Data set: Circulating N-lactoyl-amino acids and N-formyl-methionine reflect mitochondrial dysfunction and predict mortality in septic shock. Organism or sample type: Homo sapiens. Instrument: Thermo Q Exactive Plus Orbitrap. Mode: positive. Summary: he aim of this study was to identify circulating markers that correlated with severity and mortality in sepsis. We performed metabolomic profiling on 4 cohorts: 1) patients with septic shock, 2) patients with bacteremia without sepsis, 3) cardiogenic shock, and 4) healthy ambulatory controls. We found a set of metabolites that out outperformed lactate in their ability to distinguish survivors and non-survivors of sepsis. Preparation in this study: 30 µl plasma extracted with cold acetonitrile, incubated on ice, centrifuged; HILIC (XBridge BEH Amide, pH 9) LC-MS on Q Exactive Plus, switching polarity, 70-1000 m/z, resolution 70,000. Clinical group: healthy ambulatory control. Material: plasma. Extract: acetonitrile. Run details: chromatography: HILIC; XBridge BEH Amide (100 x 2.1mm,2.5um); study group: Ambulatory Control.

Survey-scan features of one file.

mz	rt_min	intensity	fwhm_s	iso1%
529.038	4.07	9.3e4	7	-
321.038	4.07	7.6e4	5	-
649.258	4.07	7.6e4	5	-
84.081	4.07	4.2e4	14	-
91.054	4.09	6.8e5	5	9
228.076	4.09	1.4e5	6	-
162.112	4.09	1.3e5	7	-
102.046	4.09	1.2e5	5	-
218.092	4.09	1.2e5	14	-
200.140	4.09	1.1e5	8	-
380.256	4.09	1.0e5	23	-
360.131	4.09	8.7e4	7	-
170.092	4.09	8.4e4	7	-
151.087	4.09	8.1e4	8	-
228.232	4.09	7.5e4	13	-
501.198	4.09	7.4e4	14	-
786.599	4.09	7.0e4	18	-
487.088	4.09	6.6e4	3	-
312.155	4.09	6.4e4	12	-
760.582	4.09	6.3e4	18	-
349.052	4.09	5.7e4	8	-
457.161	4.09	4.2e4	8	-
167.083	4.11	1.0e6	6	-
190.086	4.11	6.3e5	6	21
158.117	4.11	4.6e5	9	-
359.111	4.11	2.2e5	6	-
148.076	4.11	2.0e5	6	-
121.065	4.11	1.6e5	7	-
758.568	4.11	1.5e5	7	-
185.056	4.11	1.4e5	9	-
74.024	4.11	1.3e5	5	-
99.067	4.11	1.2e5	49	-
119.073	4.11	1.1e5	6	-
105.070	4.11	1.1e5	7	-
307.115	4.11	1.1e5	3	-
288.086	4.11	1.0e5	7	-
448.077	4.11	9.9e4	5	-
104.062	4.11	7.9e4	6	-
244.050	4.11	7.4e4	7	-
224.095	4.11	7.3e4	14	-
